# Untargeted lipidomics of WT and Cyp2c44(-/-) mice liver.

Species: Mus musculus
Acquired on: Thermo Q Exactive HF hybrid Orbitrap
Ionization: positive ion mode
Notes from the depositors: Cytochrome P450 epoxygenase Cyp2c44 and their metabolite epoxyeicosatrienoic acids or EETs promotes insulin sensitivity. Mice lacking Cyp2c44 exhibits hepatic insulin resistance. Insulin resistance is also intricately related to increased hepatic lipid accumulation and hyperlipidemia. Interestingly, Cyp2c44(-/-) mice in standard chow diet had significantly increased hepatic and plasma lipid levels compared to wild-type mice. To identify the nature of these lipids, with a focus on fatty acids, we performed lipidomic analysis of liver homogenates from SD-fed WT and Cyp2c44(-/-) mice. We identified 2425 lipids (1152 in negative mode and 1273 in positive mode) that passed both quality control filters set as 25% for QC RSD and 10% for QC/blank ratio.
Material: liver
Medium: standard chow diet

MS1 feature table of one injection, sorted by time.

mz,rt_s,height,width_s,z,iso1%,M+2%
215.128,94,3.0e6,26,-,-,-
270.170,94,3.0e6,9,-,-,-
520.275,94,2.8e6,31,-,-,-
331.175,94,2.3e6,14,-,-,-
457.241,94,2.1e6,19,-,-,-
401.216,94,2.1e6,27,-,-,-
262.128,94,2.1e6,12,-,-,-
414.211,94,2.0e6,22,-,-,-
480.279,94,1.8e6,26,-,-,-
430.206,94,1.7e6,17,-,-,-
351.178,94,1.7e6,21,-,-,-
437.215,94,1.6e6,21,-,-,-
304.192,94,1.3e6,4,-,-,-
335.146,94,1.3e6,11,-,-,-
386.181,94,1.3e6,11,-,-,-
504.245,94,1.2e6,19,-,-,-
354.212,94,1.2e6,10,-,-,-
205.122,94,1.0e6,18,-,-,-
434.202,94,1.0e6,11,-,-,-
256.154,95,8.1e6,10,-,-,-
239.128,95,7.9e6,11,1,16,-
253.143,95,6.5e6,16,-,-,-
432.222,95,4.5e6,32,-,-,-
382.243,95,4.4e6,11,-,-,-
385.183,95,3.8e6,15,-,-,-
462.233,95,3.6e6,15,1,26,-
328.175,95,2.9e6,17,-,-,-
444.222,95,2.2e6,22,-,-,-
411.199,95,2.1e6,17,-,-,-
307.195,95,1.9e6,12,-,-,-
369.131,95,1.7e6,14,-,-,-
540.301,95,1.6e6,16,-,-,-
480.244,95,1.4e6,24,-,-,-
221.117,95,1.3e6,17,-,-,-
407.206,95,1.0e6,27,-,-,-
429.210,95,1.0e6,11,-,-,-
395.146,95,9.4e5,15,-,-,-
387.199,96,5.4e6,12,-,-,-
357.191,96,3.6e6,21,-,-,-
295.153,96,2.8e6,19,-,-,-
439.193,96,1.5e6,18,-,-,-
403.172,96,1.5e6,12,-,-,-
393.188,96,1.3e6,15,-,-,-
416.191,96,1.2e6,11,-,-,-
256.162,96,1.1e6,7,-,-,-
485.235,96,9.7e5,13,-,-,-
403.215,96,9.7e5,11,-,-,-
273.169,96,5.7e6,10,1,19,-
241.143,96,4.5e6,21,-,-,-
270.133,96,9.4e5,9,-,-,-
397.183,97,3.3e6,15,-,-,-
482.259,97,2.9e6,11,-,-,-
223.133,97,2.8e6,22,-,-,-
331.210,97,2.6e6,9,-,-,-
341.136,97,1.7e6,14,-,-,-
235.133,97,1.6e6,22,-,-,-
496.275,97,1.1e6,21,-,-,-
515.283,97,1.1e6,20,-,-,-
254.147,97,1.1e6,9,-,-,-
406.243,98,8.3e6,17,1,23,-
413.157,98,2.1e6,11,-,-,-
284.149,98,2.0e6,14,-,-,-
309.227,98,1.8e6,5,-,-,-
216.159,98,1.2e6,5,-,-,-
290.196,99,9.6e6,13,1,15,-
342.190,99,2.9e6,23,-,-,-
423.199,99,1.7e6,19,-,-,-
459.258,99,1.4e6,48,-,-,-
424.217,99,1.3e6,14,-,-,-
471.219,99,1.2e6,15,-,-,-
484.274,99,1.2e6,11,-,-,-
450.269,100,9.4e6,21,1,25,-
388.232,100,8.6e6,29,1,21,-
466.264,100,6.8e6,17,1,25,-
450.233,100,4.2e6,20,1,28,-
455.225,100,3.4e6,15,-,-,-
383.205,100,3.2e6,31,-,-,-
248.185,100,2.9e6,6,-,-,-
433.243,100,2.4e6,8,-,-,-
524.306,100,2.4e6,25,1,39,-
441.209,100,1.9e6,20,-,-,-
495.257,100,1.5e6,22,-,-,-
361.222,100,1.3e6,30,-,-,-
470.259,100,1.2e6,4,-,-,-
541.299,100,1.1e6,24,-,-,-
433.226,100,1.1e6,30,-,-,-
596.328,100,1.0e6,15,-,-,-
316.212,100,8.5e6,14,1,17,-
299.185,100,7.5e6,7,-,-,-
464.248,100,4.6e6,26,-,-,-
490.264,100,4.3e6,39,1,28,-
386.216,100,3.8e6,25,-,-,-
369.189,100,3.3e6,21,-,-,-
251.164,100,3.3e6,32,-,-,-
371.206,100,2.7e6,23,-,-,-
392.191,100,2.3e6,18,-,-,-
284.186,100,2.2e6,14,-,-,-
265.143,100,1.9e6,26,-,-,-
322.222,100,1.7e6,20,-,-,-
469.241,100,1.5e6,20,-,-,-
228.159,100,1.5e6,4,-,-,-
385.162,100,1.3e6,6,-,-,-
481.241,100,1.3e6,35,-,-,-
511.251,100,1.2e6,22,-,-,-
471.199,100,1.2e6,5,-,-,-
485.273,100,1.1e6,17,-,-,-
471.258,100,1.1e6,22,-,-,-
529.261,100,1.1e6,4,-,-,-
383.147,100,1.0e6,9,-,-,-
555.278,100,1.0e6,13,-,-,-
553.299,100,9.8e5,13,-,-,-
539.283,100,9.7e5,10,-,-,-
569.294,100,9.5e5,11,-,-,-
446.238,101,5.7e6,25,1,24,-
410.238,101,5.7e6,7,1,27,-
356.206,101,4.4e6,19,-,-,-
396.222,101,4.1e6,14,-,-,-
327.180,101,4.0e6,34,-,-,-
460.254,101,3.8e6,33,-,-,-
274.201,101,3.5e6,6,-,-,-
522.290,101,3.5e6,28,-,-,-
339.180,101,3.3e6,27,-,-,-
415.232,101,2.8e6,15,-,-,-
309.169,101,2.5e6,33,-,-,-
397.222,101,2.5e6,33,-,-,-
441.247,101,2.4e6,31,-,-,-
425.215,101,2.4e6,28,-,-,-
428.227,101,2.3e6,23,-,-,-
267.099,101,2.2e6,4,-,-,-
464.285,101,2.1e6,37,-,-,-
458.238,101,1.9e6,26,-,-,-
305.159,101,1.9e6,4,-,-,-
468.280,101,1.8e6,19,-,-,-
580.333,101,1.8e6,34,-,-,-
499.251,101,1.7e6,22,1,50,-
423.238,101,1.7e6,33,-,-,-
279.159,101,1.6e6,27,-,-,-
528.300,101,1.6e6,15,-,-,-
398.216,101,1.3e6,30,-,-,-
321.169,101,1.3e6,16,-,-,-
435.258,101,1.2e6,7,-,-,-
571.309,101,1.0e6,7,-,-,-
525.266,101,1.0e6,13,-,-,-
283.154,102,8.2e6,19,1,16,-
267.159,102,7.3e6,20,1,16,-
213.148,102,6.5e6,11,1,14,-
297.170,102,5.3e6,21,1,20,-
418.279,102,3.9e6,26,1,24,-
225.148,102,2.5e6,29,-,-,-
402.336,102,2.2e6,4,-,-,-
513.266,102,2.1e6,17,1,42,-
373.186,102,2.0e6,7,-,-,-
488.249,102,2.0e6,32,-,-,-
526.285,102,2.0e6,8,1,51,-
491.284,102,1.6e6,8,-,-,-
475.272,102,1.6e6,26,-,-,-
452.286,102,1.5e6,36,-,-,-
538.286,102,1.3e6,25,-,-,-
473.274,102,1.3e6,24,-,-,-
345.227,102,1.3e6,24,-,-,-
269.175,103,8.0e6,13,1,15,-
416.227,103,6.5e6,31,1,24,-
301.164,103,5.4e6,19,-,-,-
394.244,103,5.1e6,24,1,28,-
504.280,103,4.7e6,31,1,24,-
286.201,103,4.5e6,8,-,-,-
446.274,103,4.1e6,45,1,25,-
287.185,103,2.6e6,26,-,-,-
345.191,103,2.4e6,28,-,-,-
476.266,103,2.4e6,6,-,-,-
433.262,103,2.3e6,34,-,-,-
472.253,103,2.3e6,30,-,-,-
502.264,103,2.1e6,32,-,-,-
443.225,103,2.1e6,27,-,-,-
353.195,103,2.1e6,34,-,-,-
477.269,103,1.6e6,9,-,-,-
532.275,103,1.4e6,30,-,-,-
465.250,103,1.3e6,27,-,-,-
384.200,103,1.2e6,17,-,-,-
421.223,103,1.1e6,31,-,-,-
445.241,103,1.1e6,17,-,-,-
557.294,103,1.0e6,11,-,-,-
454.264,104,9.4e6,6,1,26,-
344.206,104,8.7e6,28,1,21,-
289.164,104,7.0e6,5,-,-,-
230.175,104,5.6e6,6,-,-,-
292.212,104,4.0e6,5,-,-,-
438.269,104,3.9e6,18,-,-,-
508.275,104,3.2e6,35,1,33,-
417.248,104,2.9e6,14,-,-,-
508.311,104,2.5e6,33,-,-,-
438.233,104,2.5e6,9,-,-,-
260.186,104,2.3e6,9,-,-,-
384.295,104,2.1e6,3,-,-,-
516.280,104,1.8e6,33,-,-,-
389.251,104,1.7e6,3,-,-,-
512.306,104,1.6e6,20,-,-,-
483.256,104,1.6e6,35,-,-,-
501.268,104,1.5e6,17,-,-,-
285.206,104,1.4e6,7,-,-,-
